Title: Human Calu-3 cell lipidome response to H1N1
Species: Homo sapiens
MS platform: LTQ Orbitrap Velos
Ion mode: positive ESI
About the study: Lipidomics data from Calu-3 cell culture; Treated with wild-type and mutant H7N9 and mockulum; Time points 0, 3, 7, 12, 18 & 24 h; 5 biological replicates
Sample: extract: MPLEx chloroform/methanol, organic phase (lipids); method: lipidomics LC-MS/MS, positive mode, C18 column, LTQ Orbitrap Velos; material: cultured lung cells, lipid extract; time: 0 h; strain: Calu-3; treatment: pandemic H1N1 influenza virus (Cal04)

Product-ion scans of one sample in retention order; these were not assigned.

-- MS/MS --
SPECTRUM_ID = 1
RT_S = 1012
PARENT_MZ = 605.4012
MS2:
265.210 6.40
456.279 2.80
509.352 2.83
545.226 4.95
546.399 14.99
547.386 100.00
561.169 3.37
570.409 4.07
587.274 4.57
588.257 6.98

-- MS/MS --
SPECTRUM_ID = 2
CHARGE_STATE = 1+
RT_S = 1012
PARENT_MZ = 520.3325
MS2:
104.106 42.72
184.071 100.00
258.106 2.07
337.269 2.52
502.321 7.25
520.331 10.72

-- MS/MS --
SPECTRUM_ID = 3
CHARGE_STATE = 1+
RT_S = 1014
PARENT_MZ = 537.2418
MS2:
281.013 8.57
282.012 10.89
437.142 4.47
452.310 4.30
477.301 5.62
479.041 5.50
504.156 39.92
519.066 14.10
520.142 100.00
528.323 4.03

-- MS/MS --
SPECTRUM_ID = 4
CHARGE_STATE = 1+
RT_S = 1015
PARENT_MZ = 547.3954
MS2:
121.063 29.47
133.084 100.00
134.087 29.27
165.089 33.33
166.092 17.35
177.109 21.74
247.202 22.24
248.205 32.96
291.228 33.13
292.231 56.10

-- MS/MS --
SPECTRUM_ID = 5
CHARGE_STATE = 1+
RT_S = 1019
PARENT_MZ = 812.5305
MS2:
207.894 100.00
454.390 8.77
528.402 10.29
605.568 94.87
627.676 81.01
714.693 65.77
725.601 86.52
727.369 8.06
794.684 11.29
795.713 10.13

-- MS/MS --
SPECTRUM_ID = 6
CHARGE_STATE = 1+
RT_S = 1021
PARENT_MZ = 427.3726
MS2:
95.084 8.21
101.058 54.93
105.032 3.60
109.100 6.02
111.043 100.00
123.115 3.52
125.058 10.71
129.053 50.83
143.068 3.55
147.063 4.92

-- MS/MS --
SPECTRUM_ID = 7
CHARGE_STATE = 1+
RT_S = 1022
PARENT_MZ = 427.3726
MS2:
111.042 4.28
129.050 10.02
185.145 3.23
251.279 2.31
269.195 100.00
287.200 28.08
367.218 3.35
409.317 7.22
410.352 4.15
427.375 3.44

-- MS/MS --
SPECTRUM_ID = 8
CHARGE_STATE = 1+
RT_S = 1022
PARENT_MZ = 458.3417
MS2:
93.069 6.99
121.063 100.00
133.084 66.80
147.078 15.65
165.088 62.16
177.110 7.73
209.114 14.40
247.202 37.77
291.228 28.30
315.176 21.50

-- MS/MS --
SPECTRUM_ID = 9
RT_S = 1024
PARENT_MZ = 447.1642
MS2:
215.142 9.15
223.060 6.82
241.119 6.11
259.069 19.18
271.137 12.55
279.092 17.74
335.121 83.01
391.114 100.00
429.196 8.76
430.244 3.93

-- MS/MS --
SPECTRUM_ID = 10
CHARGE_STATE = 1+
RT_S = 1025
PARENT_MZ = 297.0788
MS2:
91.053 100.00
95.084 17.85
109.100 16.00
181.098 19.73
193.098 49.56
205.098 50.83
219.113 41.46
261.218 14.47
279.228 49.46
281.047 30.66

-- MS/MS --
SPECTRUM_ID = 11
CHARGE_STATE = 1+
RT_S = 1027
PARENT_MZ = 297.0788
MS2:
141.089 3.13
181.128 6.31
193.087 4.63
219.025 37.96
236.944 3.46
255.183 3.38
261.229 5.34
279.170 47.17
280.126 3.05
281.035 100.00

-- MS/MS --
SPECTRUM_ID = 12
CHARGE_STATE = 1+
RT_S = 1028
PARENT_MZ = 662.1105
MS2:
170.115 50.83
198.109 100.00
547.047 11.93

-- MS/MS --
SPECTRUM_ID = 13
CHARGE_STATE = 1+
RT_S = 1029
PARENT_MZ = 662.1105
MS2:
170.094 17.00
198.062 100.00
529.411 2.43
542.465 9.12
575.164 5.00
602.127 3.19
617.525 4.32
641.647 2.62
644.363 6.20
645.326 2.89

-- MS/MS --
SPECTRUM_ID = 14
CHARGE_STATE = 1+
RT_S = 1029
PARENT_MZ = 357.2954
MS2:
105.032 5.87
115.038 27.59
227.922 15.04
267.964 32.18
287.002 6.29
316.854 100.00
317.857 4.21
326.849 28.30
328.087 12.84
329.132 16.15

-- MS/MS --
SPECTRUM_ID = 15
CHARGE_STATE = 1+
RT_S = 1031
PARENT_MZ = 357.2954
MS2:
115.029 43.29
133.073 22.02
227.213 16.96
245.165 100.00
265.280 8.40
297.055 9.63
321.244 8.59
339.195 57.37
340.139 17.42
341.151 19.12

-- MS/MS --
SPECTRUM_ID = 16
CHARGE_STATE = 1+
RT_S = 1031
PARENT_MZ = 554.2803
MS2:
91.053 47.34
93.069 33.35
95.084 25.07
103.038 29.42
105.068 33.01
117.068 29.10
119.084 38.96
131.084 44.14
145.099 30.42
413.262 100.00

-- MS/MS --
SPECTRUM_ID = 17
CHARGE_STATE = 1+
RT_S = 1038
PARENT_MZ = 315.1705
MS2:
117.016 100.00
120.999 2.68
193.060 17.35
195.055 9.75
219.074 2.16
237.128 2.07
297.129 14.18

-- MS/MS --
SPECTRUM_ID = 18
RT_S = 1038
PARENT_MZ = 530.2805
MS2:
91.053 15.00
103.038 100.00
105.069 13.34
119.084 26.68
121.100 12.84
133.099 14.87
157.047 35.11
203.176 23.13
330.275 12.70
389.263 36.50

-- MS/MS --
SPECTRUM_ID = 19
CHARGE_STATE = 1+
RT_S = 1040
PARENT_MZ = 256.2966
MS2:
142.157 6.83
182.096 5.86
195.126 6.26
196.018 11.90
197.121 7.98
213.986 10.78
220.229 18.24
221.180 7.50
238.263 100.00
239.198 20.20

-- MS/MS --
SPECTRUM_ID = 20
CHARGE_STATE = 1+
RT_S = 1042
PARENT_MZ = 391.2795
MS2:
113.058 28.93
148.955 87.40
166.963 20.73
195.171 4.76
261.008 25.34
278.292 2.96
279.157 100.00
285.188 2.76
313.202 2.82
373.210 10.09

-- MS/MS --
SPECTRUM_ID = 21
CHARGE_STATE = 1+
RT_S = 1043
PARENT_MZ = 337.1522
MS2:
197.138 9.62
271.283 8.87
277.207 21.88
279.170 15.22
291.279 8.06
295.292 18.92
301.315 9.72
309.208 10.29
319.197 100.00
320.281 14.16

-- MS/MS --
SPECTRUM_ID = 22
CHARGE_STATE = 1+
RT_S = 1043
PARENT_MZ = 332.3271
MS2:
91.053 1.68
119.084 64.36
136.110 3.17
212.234 18.65
214.250 2.80
290.244 1.56
332.327 100.00

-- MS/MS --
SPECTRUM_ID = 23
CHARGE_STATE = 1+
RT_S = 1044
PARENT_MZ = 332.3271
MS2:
119.053 65.21
136.097 4.55
212.136 100.00
214.173 24.89
290.251 9.36
314.158 4.15
315.127 10.05

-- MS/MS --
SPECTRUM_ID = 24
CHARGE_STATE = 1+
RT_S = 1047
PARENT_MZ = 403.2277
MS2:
255.110 2.77
273.094 5.82
329.089 100.00
343.056 7.52
357.014 3.31
358.717 3.22
361.305 8.73
371.081 8.59
385.197 14.31
386.267 5.91

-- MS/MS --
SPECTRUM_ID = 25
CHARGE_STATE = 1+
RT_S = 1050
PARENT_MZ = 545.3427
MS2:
413.440 19.91
459.851 21.06
471.447 18.25
474.333 24.00
485.323 70.70
487.412 100.00
501.758 17.60
526.561 39.65
527.411 73.39
528.387 44.12

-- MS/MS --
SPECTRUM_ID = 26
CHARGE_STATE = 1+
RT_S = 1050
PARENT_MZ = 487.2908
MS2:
319.105 18.33
375.167 100.00
431.228 14.87

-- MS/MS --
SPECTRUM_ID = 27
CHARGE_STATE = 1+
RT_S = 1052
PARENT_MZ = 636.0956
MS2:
575.599 5.27
601.081 29.88
618.964 100.00
627.958 3.07

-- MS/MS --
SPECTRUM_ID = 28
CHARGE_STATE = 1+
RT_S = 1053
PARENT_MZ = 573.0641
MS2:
109.063 65.58
124.936 13.53
127.074 10.00
133.083 5.16
167.977 27.49
184.071 100.00
185.075 5.05
185.988 15.75
511.212 17.60
529.226 8.48

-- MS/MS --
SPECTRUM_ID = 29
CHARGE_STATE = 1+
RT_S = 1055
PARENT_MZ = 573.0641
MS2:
183.988 38.53
511.260 35.64
512.278 23.66
513.209 19.96
515.212 11.66
528.438 16.56
554.382 18.25
555.483 100.00
556.431 19.15
564.179 13.77

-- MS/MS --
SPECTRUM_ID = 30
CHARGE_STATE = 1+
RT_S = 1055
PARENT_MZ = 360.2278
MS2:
119.084 27.39
229.920 12.90
240.265 6.43
268.297 5.18
269.962 25.81
271.961 9.71
318.849 7.92
319.855 6.74
320.850 100.00
330.846 27.71

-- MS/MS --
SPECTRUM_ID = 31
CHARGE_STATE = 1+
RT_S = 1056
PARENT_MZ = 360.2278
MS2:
240.896 16.27
274.936 11.40
300.191 41.97
301.163 16.11
302.115 22.17
315.260 45.41
324.309 16.53
325.183 26.78
342.086 67.92
343.120 100.00

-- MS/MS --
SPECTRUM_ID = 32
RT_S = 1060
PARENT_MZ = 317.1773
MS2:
91.053 13.17
92.056 12.35
117.068 90.28
118.072 100.00
119.075 26.29
276.963 2.51

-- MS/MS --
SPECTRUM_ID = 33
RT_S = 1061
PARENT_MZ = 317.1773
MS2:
117.021 95.26
118.006 100.00
118.999 33.69
193.104 6.24
194.142 26.44
195.083 23.03
196.113 7.15
197.099 9.33
299.194 34.64
300.283 6.38

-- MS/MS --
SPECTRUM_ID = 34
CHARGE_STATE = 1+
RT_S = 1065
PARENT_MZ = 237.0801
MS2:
116.967 78.42
117.068 2.06
134.977 10.27
152.987 2.57
195.033 100.00
237.080 6.56

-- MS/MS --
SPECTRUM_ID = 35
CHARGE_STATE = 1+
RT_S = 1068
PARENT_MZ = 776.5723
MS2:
184.109 23.06
591.679 100.00
655.536 17.49
691.132 11.59
730.121 4.61
733.712 8.72
747.030 7.90
749.238 5.53
759.643 54.20
767.490 10.96

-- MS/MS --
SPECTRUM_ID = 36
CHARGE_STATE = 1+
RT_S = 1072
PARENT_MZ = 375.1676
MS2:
239.257 4.27
240.292 4.36
255.142 2.23
263.087 3.75
289.884 3.95
315.180 5.11
319.105 100.00
320.230 3.07
339.322 2.94
357.205 25.93

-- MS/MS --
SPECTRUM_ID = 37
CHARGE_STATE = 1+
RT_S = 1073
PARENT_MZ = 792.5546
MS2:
605.662 19.29
606.896 14.15
607.587 100.00
614.747 14.05
676.502 13.84
705.640 32.62
729.421 12.35
757.508 13.09
774.664 37.40
775.590 24.84

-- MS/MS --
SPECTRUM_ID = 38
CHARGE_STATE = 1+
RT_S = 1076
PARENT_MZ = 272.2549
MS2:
62.084 16.99
211.270 2.35
254.298 17.72
255.230 100.00

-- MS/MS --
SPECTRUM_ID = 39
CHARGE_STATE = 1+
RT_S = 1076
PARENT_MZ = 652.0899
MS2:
115.074 52.98
133.084 14.39
143.068 100.00
171.062 23.72
184.071 11.93
322.397 6.01
479.581 6.31
547.041 7.23
567.535 6.22
583.814 6.06

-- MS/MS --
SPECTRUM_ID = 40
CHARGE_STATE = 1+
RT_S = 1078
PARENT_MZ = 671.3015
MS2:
573.483 3.45
586.193 2.76
597.337 14.03
608.331 2.55
611.228 4.29
615.273 21.61
627.344 3.27
653.318 100.00
654.212 4.52
671.311 7.65

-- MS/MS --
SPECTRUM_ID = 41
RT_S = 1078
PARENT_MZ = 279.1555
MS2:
95.084 38.94
109.100 23.31
121.099 19.75
123.115 19.08
137.130 14.10
149.021 100.00
183.173 15.14
243.207 15.22
255.909 13.59
261.218 59.69

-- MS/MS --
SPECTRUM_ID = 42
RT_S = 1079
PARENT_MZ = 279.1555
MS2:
149.047 15.52
167.137 7.97
184.086 4.07
205.072 100.00
219.066 6.21
233.195 5.65
237.154 6.02
243.180 5.36
261.214 38.11
262.247 4.77

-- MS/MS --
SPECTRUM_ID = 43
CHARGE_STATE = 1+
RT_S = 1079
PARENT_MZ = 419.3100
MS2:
109.099 9.26
128.952 10.92
135.078 8.84
149.021 100.00
178.964 8.36
227.284 7.47
230.195 7.76
254.168 8.95
306.975 7.41
360.834 81.35

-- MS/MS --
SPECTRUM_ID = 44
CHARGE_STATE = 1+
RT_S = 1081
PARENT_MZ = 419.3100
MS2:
127.135 46.48
149.029 18.09
275.074 100.00
293.142 47.09
361.063 6.60
363.286 13.90
374.856 6.60
401.291 37.79
402.380 13.29
410.342 8.20

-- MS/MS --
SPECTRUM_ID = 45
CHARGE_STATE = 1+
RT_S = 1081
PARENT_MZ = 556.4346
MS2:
97.100 2.85
117.089 4.32
133.084 100.00
177.110 25.88
221.135 3.59
257.244 2.68
283.169 2.54
327.197 3.23
371.223 10.53
415.278 5.19

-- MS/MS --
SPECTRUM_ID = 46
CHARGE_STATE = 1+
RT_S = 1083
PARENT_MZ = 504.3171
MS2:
108.043 20.14
233.090 17.82
234.094 15.89
251.101 59.91
252.104 46.04
297.061 43.14
298.064 26.10
375.167 100.00
431.228 65.09
487.290 15.54

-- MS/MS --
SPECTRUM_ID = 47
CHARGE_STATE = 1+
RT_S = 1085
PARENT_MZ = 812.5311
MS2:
207.942 64.21
454.270 9.76
605.655 100.00
627.634 49.00
645.617 9.08
714.604 30.93
725.670 94.97
749.255 5.18
794.473 6.08
795.615 10.69

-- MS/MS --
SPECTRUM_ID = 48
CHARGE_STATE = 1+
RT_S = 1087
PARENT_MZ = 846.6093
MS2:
562.293 11.04
564.290 7.35
639.627 8.25
660.561 4.79
661.592 100.00
662.299 5.19
756.593 4.07
759.553 11.11
786.583 4.07
828.738 8.50

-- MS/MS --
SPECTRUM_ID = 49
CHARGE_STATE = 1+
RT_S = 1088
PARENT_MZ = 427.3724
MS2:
91.053 2.16
95.084 14.07
101.058 68.60
105.032 8.20
109.100 11.18
111.043 100.00
123.115 3.76
129.053 30.66
137.161 2.17
314.990 2.33

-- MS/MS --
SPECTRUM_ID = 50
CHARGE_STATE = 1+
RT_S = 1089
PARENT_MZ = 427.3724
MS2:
111.052 5.26
129.083 14.42
185.074 2.71
269.154 100.00
287.176 27.03
299.153 2.19
369.259 2.37
371.047 3.88
409.341 8.23
410.251 4.53

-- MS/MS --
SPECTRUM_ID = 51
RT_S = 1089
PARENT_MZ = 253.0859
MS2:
108.925 39.30
116.967 29.01
132.961 15.61
168.982 100.00
193.000 21.64
195.033 26.18
207.208 15.04
229.920 96.90
235.202 18.47
239.915 29.37

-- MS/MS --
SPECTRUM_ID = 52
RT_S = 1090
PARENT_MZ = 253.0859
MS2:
151.110 4.90
165.123 6.09
168.986 7.56
192.977 25.68
195.017 52.59
197.151 6.49
211.049 52.15
217.274 13.60
235.175 100.00
236.098 4.84

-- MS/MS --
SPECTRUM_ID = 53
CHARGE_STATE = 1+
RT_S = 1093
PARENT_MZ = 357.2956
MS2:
105.032 11.51
115.037 23.18
117.068 26.66
133.063 13.92
219.113 11.43
227.922 13.18
237.124 17.74
267.964 33.18
316.854 100.00
326.849 25.02

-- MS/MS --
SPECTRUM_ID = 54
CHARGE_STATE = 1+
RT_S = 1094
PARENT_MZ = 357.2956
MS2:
113.087 5.84
115.055 28.52
133.037 19.56
227.138 18.43
235.136 8.57
237.080 23.27
245.073 100.00
321.205 5.49
339.197 32.23
340.189 7.58

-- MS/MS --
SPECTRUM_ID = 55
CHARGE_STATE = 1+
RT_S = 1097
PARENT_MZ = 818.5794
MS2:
633.549 100.00
731.542 20.43
734.140 9.08
759.441 7.67
774.376 7.20
784.092 6.45
800.582 24.40
801.607 13.13
809.657 8.26
818.586 19.64

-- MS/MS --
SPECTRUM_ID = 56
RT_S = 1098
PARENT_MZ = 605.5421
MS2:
95.084 12.55
97.100 7.50
109.100 8.68
111.115 4.87
121.099 4.89
123.115 5.65
135.115 5.92
265.249 10.94
267.265 3.99
605.541 100.00

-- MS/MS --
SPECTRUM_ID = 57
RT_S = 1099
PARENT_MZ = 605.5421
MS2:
265.218 10.38
442.332 10.22
495.302 7.52
544.789 5.67
546.393 22.02
547.371 100.00
569.567 6.29
570.382 6.65
587.351 15.86
588.458 77.29

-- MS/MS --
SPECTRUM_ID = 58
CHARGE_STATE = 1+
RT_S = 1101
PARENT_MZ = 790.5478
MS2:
265.149 3.11
441.510 3.46
591.327 39.77
592.347 2.29
605.597 100.00
606.280 2.52
649.380 2.40
731.454 2.65
773.717 17.99

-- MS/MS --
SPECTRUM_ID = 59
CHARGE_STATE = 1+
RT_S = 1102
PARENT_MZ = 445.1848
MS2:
159.078 3.10
215.140 7.50
223.049 9.27
257.031 3.53
271.202 12.52
279.111 11.28
333.061 5.83
335.173 5.60
389.123 13.72
445.184 100.00

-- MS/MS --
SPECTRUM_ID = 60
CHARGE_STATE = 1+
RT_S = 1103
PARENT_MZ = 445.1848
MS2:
215.089 13.37
241.182 22.67
271.181 36.04
279.074 12.25
333.123 16.20
335.166 69.29
353.222 6.92
389.144 100.00
427.190 5.69
445.187 40.23

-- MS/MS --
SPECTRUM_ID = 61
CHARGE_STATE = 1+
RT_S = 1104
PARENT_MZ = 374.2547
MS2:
133.107 77.46
242.290 82.52
255.091 65.50
311.175 21.07
314.228 34.50
319.146 16.39
356.375 100.00
357.209 91.32
358.155 15.11
359.229 35.05

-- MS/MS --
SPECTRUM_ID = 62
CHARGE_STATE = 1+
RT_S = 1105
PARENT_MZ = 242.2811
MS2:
127.043 9.94
144.936 8.43
163.100 7.58
183.030 6.32
189.170 6.17
192.136 5.85
200.975 8.18
206.211 18.62
224.125 100.00
225.188 87.26

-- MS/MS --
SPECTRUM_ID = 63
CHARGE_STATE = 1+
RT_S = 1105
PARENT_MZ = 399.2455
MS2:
98.983 8.40
101.058 6.32
101.095 7.71
111.043 13.28
129.053 8.83
143.008 13.59
199.070 65.92
296.291 100.00
299.158 13.90
339.248 11.99

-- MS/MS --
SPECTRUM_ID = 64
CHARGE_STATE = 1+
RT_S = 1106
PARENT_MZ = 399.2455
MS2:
128.981 2.61
198.966 12.90
255.204 26.29
273.177 7.10
296.240 52.34
299.109 100.00
339.279 5.85
340.182 2.06
381.222 7.14
399.247 3.54

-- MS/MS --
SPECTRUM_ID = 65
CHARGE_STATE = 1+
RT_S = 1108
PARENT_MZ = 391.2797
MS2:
71.057 6.79
113.062 27.98
148.949 88.04
166.971 18.99
261.077 26.07
278.129 2.45
279.085 100.00
373.172 8.31

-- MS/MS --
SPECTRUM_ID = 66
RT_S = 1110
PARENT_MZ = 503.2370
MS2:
362.246 14.34
405.089 7.51
443.117 13.27
445.155 10.00
447.256 8.05
459.241 10.47
467.553 7.30
485.360 37.77
486.396 100.00
494.830 10.68

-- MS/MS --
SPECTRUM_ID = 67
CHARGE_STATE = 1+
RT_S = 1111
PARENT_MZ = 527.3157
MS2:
191.133 45.24
397.650 3.83
398.264 42.14
454.197 39.50
482.722 2.96
509.367 13.77
510.361 100.00

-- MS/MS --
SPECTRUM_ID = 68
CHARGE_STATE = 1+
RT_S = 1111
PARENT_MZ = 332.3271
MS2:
91.053 2.26
119.084 56.05
212.234 14.64
214.250 2.12
240.265 3.45
290.244 3.55
332.327 100.00

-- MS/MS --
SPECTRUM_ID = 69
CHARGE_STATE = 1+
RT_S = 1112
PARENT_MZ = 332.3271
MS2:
119.052 100.00
223.125 6.35
255.077 8.74
272.084 9.14
274.290 9.72
288.097 13.13
290.276 55.15
291.173 8.53
314.179 36.07
315.185 37.91

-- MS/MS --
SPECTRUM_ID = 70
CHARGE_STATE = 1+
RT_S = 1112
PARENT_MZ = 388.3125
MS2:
128.952 2.66
133.084 7.47
205.036 2.66
223.048 25.49
241.058 4.38
255.229 4.33
269.244 100.00
279.111 3.04
297.120 4.82
333.061 8.04

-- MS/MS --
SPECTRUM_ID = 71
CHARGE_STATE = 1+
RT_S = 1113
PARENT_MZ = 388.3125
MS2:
269.234 37.94
279.167 4.54
325.199 4.94
328.118 3.95
333.082 5.53
343.226 10.33
346.360 4.11
370.233 17.27
371.209 100.00
371.879 3.32

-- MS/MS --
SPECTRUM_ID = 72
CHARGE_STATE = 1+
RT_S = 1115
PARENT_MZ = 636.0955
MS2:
99.043 17.80
99.079 10.13
109.063 28.71
127.074 86.96
133.084 5.29
155.068 17.68
173.077 6.84
184.071 7.30
517.037 11.18
573.063 100.00

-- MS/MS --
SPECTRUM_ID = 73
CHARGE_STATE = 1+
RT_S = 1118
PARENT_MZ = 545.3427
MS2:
283.300 20.39
469.519 16.39
472.214 25.46
485.061 59.13
486.191 27.27
487.270 21.70
489.195 15.89
509.311 22.31
527.475 100.00
528.366 83.94

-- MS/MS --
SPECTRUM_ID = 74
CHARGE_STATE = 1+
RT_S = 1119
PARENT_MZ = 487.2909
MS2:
281.126 2.06
319.105 20.59
375.167 100.00
431.229 17.37

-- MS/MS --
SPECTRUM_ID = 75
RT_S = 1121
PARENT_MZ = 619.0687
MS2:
99.043 23.69
99.079 13.12
109.063 59.81
127.074 100.00
155.068 6.38
173.078 2.78
517.038 23.50
573.063 41.06

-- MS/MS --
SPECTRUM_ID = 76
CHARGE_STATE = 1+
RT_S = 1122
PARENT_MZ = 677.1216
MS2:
111.100 24.35
148.029 26.63
179.084 26.87
179.809 28.53
184.070 94.06
317.787 25.59
364.690 27.65
515.308 100.00
552.134 26.13
565.148 45.58

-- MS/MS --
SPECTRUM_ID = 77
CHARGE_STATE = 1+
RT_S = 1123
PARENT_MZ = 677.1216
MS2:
515.251 21.47
564.343 20.65
592.403 21.23
616.938 19.86
619.326 25.68
620.297 100.00
621.247 36.63
641.188 25.72
658.575 38.95
659.367 56.12

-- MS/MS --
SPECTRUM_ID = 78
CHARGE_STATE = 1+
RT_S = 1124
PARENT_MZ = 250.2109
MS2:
160.912 1.16
164.918 3.73
204.134 1.18
207.971 1.38
223.974 7.24
232.072 2.65
232.130 1.76
232.165 1.16
241.984 24.58
250.211 100.00

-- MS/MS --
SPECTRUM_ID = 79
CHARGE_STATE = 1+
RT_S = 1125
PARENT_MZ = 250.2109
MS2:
174.056 12.84
178.974 13.00
188.053 24.57
189.995 14.34
192.083 18.33
194.242 12.96
214.238 14.44
222.102 15.81
232.106 100.00
233.131 42.48

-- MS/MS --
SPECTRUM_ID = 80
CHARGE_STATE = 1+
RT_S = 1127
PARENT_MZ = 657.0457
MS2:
429.146 13.14
572.372 27.73
591.053 13.13
596.625 18.29
597.305 15.72
600.497 33.89
612.581 15.41
638.481 41.01
639.456 100.00
645.084 16.87

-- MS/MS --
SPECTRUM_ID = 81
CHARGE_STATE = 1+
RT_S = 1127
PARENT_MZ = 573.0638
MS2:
109.063 100.00
127.074 24.07
133.084 9.66
184.071 16.41
320.025 4.61
493.852 4.42
508.238 4.47
511.213 7.59
517.037 35.86
573.063 54.10

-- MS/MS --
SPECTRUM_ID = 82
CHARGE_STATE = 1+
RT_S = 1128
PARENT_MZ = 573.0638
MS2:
184.025 11.90
427.396 14.43
488.235 12.09
511.240 17.35
513.405 15.44
528.920 20.74
554.452 32.28
555.466 100.00
556.411 24.67
564.629 24.27

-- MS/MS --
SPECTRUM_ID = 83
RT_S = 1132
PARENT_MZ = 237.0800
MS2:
116.967 53.47
134.977 8.51
152.987 2.30
195.033 100.00
237.080 12.74

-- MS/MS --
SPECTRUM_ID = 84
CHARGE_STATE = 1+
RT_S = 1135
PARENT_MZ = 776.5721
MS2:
407.057 4.46
462.469 4.58
555.552 4.89
591.606 100.00
638.130 7.75
660.175 4.55
717.571 5.65
749.375 4.44
758.859 18.07
759.608 11.66

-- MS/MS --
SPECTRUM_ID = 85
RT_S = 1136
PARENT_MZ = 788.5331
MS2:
184.043 38.11
595.269 7.75
602.444 8.22
603.658 100.00
616.450 7.01
657.357 7.17
690.728 5.98
753.613 5.59
770.652 21.66
771.686 8.34

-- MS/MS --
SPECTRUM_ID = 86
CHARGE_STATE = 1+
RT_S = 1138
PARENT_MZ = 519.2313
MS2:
399.246 18.47
433.995 24.02
459.261 27.25
460.353 42.70
461.656 21.46
493.037 14.90
501.329 100.00
502.254 28.76
503.219 15.43
510.515 44.73

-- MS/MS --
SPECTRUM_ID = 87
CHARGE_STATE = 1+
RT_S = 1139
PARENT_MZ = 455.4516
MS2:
227.124 19.37
228.224 100.00
313.159 23.30
314.280 83.38
395.088 21.47
397.417 17.10
419.410 24.46
437.275 67.85
438.419 29.49
446.771 29.66

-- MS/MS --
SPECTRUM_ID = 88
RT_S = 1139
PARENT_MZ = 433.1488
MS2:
98.983 100.00
147.115 2.64
208.950 22.81
210.947 30.83
212.944 3.49
244.994 4.33
320.915 5.13
322.912 4.11
377.086 4.05
433.148 47.56

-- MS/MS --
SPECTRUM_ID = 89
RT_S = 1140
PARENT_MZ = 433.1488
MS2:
208.888 7.98
210.944 8.71
279.170 2.41
318.908 14.36
320.928 100.00
322.901 78.03
377.024 10.49
415.180 7.69

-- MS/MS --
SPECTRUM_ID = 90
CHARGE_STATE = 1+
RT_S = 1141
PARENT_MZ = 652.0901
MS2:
111.043 2.63
115.074 45.24
125.058 4.97
143.068 100.00
171.063 24.44
547.048 11.04

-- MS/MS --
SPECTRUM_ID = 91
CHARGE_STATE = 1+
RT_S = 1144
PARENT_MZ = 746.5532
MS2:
133.084 34.77
177.109 7.62
184.071 100.00
463.213 4.14

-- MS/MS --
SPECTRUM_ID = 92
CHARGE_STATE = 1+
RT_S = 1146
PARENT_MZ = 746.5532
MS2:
183.983 16.36
309.201 2.64
339.342 2.61
441.302 2.80
459.204 2.28
503.430 2.73
547.333 100.00
605.703 7.03
728.441 3.33
729.529 31.54

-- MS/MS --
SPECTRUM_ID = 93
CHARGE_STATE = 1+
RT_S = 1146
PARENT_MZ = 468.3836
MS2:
104.106 100.00
124.998 7.62
133.084 22.14
177.110 2.97
184.071 29.81

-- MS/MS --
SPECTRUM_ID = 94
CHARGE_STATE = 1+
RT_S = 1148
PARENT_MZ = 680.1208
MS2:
518.358 25.42
584.487 10.11
620.067 16.06
623.381 15.25
624.293 22.40
636.143 24.45
644.395 23.43
661.491 16.65
662.517 100.00
663.529 42.75

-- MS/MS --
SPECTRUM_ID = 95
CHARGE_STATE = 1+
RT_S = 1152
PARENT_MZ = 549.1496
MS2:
443.311 21.48
463.767 19.14
489.151 25.46
491.198 33.25
493.222 47.46
513.298 22.41
530.731 35.86
531.450 100.00
532.291 91.75
540.298 53.76

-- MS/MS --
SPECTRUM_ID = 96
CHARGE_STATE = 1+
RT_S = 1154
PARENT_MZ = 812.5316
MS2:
207.959 84.23
605.565 73.54
627.600 80.37
645.748 22.07
714.650 61.52
725.528 100.00
726.202 8.56
727.469 12.34
752.383 7.32
794.596 20.76

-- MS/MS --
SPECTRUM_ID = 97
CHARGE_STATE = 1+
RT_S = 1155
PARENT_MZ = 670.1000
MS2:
560.484 29.41
569.896 21.11
609.525 21.29
610.355 29.58
611.499 41.53
626.174 37.43
635.193 26.84
648.287 24.20
651.456 100.00
652.336 77.08

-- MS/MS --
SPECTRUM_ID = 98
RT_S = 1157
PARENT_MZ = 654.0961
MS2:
170.951 4.20
171.992 5.19
173.081 5.44
544.398 3.88
548.242 6.22
593.434 7.39
635.528 8.46
636.336 29.76
637.148 100.00
645.440 17.31

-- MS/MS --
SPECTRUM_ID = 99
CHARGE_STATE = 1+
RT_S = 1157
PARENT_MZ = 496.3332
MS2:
104.106 57.32
184.071 100.00
258.106 2.58
313.270 3.38
478.323 10.10
496.333 22.12

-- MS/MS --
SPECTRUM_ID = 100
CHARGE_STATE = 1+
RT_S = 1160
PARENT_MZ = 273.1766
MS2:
116.966 1.45
231.917 0.51
255.172 0.82
273.177 100.00
